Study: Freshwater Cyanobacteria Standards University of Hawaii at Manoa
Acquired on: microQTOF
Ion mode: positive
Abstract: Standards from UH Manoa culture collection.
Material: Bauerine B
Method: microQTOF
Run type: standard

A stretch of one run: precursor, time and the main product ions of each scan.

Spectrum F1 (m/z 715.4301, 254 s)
177.092/44 178.096/11
187.002/5 206.222/4
207.104/58 208.103/4
246.931/5 248.998/5
251.020/11 253.147/51
254.151/7 269.017/5
283.157/100 284.157/18
295.186/4 303.184/5
304.969/8 305.976/5
319.172/5 325.202/37
326.197/18 329.196/10
359.204/9 360.203/6
396.306/5 401.254/8
419.908/5 436.981/5
467.188/4 557.240/5
557.917/5 609.261/6
672.435/5 679.794/5
713.339/6 715.429/5

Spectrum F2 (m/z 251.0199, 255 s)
201.026/5 215.041/6
216.049/10 235.996/100
236.998/10 237.992/38
251.019/62

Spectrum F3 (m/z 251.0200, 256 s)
201.025/4 215.041/7
216.049/13 235.996/100
236.998/11 237.992/38
251.020/82

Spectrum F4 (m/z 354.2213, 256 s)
253.012/7 257.141/6
259.087/8 295.113/6
296.297/7 318.125/10
318.247/100 319.239/8
320.243/9 330.001/12
333.217/4 338.403/5

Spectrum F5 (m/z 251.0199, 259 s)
201.027/6 215.042/6
216.049/11 235.995/100
236.998/9 237.993/43
251.020/82

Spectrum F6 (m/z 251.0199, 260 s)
201.026/6 215.042/6
216.049/13 235.995/100
236.998/12 237.992/43
238.993/4 251.019/83

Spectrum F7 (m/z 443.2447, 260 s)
165.091/3 170.116/4
184.881/2 189.018/3
218.953/2 265.020/3
273.081/2 280.195/2
298.975/1 300.084/2
301.150/7 302.141/2
313.104/5 317.160/4
322.220/2 322.861/3
331.119/24 332.118/7
332.345/1 333.150/2
340.106/2 342.355/2
357.245/2 370.891/2
389.886/2 405.303/1
408.376/2 419.099/2
424.191/2 425.044/2
425.233/6 427.242/2
441.115/2 441.289/3
441.518/2 443.243/100

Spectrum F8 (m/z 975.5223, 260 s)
194.107/5 208.121/6
226.891/5 228.988/6
278.193/60 279.200/12
340.115/53 341.115/12
342.114/28 343.115/10
360.136/7 367.128/64
368.133/14 369.125/33
370.133/7 385.132/14
394.137/19 421.145/19
443.230/5 443.857/5
444.238/5 559.529/5
578.950/7 617.305/10
619.293/7 644.309/45
645.301/13 646.311/13
647.303/9 665.313/5
671.323/100 672.329/46
673.320/48 674.328/16
725.342/6 726.351/6

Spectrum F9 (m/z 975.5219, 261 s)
206.094/3 259.169/3
278.196/33 279.201/5
340.113/57 341.121/6
342.116/13 343.115/5
360.137/4 367.124/53
368.127/6 369.124/18
370.131/6 385.135/12
387.142/8 394.137/7
395.144/4 396.133/4
421.161/5 422.154/6
443.248/4 448.160/3
617.303/6 640.330/3
644.307/20 645.320/11
646.308/10 671.320/100
672.327/42 673.322/24
674.332/15 759.082/3
870.765/4

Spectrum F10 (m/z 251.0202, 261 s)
201.027/5 215.043/5
216.049/15 235.995/100
236.997/10 237.992/45
238.996/3 251.019/80

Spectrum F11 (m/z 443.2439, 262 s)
180.085/4 201.969/1
249.039/4 256.967/2
276.171/3 278.916/2
301.147/19 302.141/2
311.295/5 313.097/4
321.214/2 331.119/27
332.118/4 335.035/1
338.103/5 342.898/4
344.114/4 362.250/2
365.119/2 377.067/4
384.205/4 385.199/8
386.207/4 399.918/3
402.101/3 425.238/6
426.241/5 432.012/3
441.108/1 441.229/3
443.242/100

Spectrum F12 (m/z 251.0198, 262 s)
201.026/6 215.043/5
216.047/14 235.995/100
236.998/10 237.992/39
251.019/80
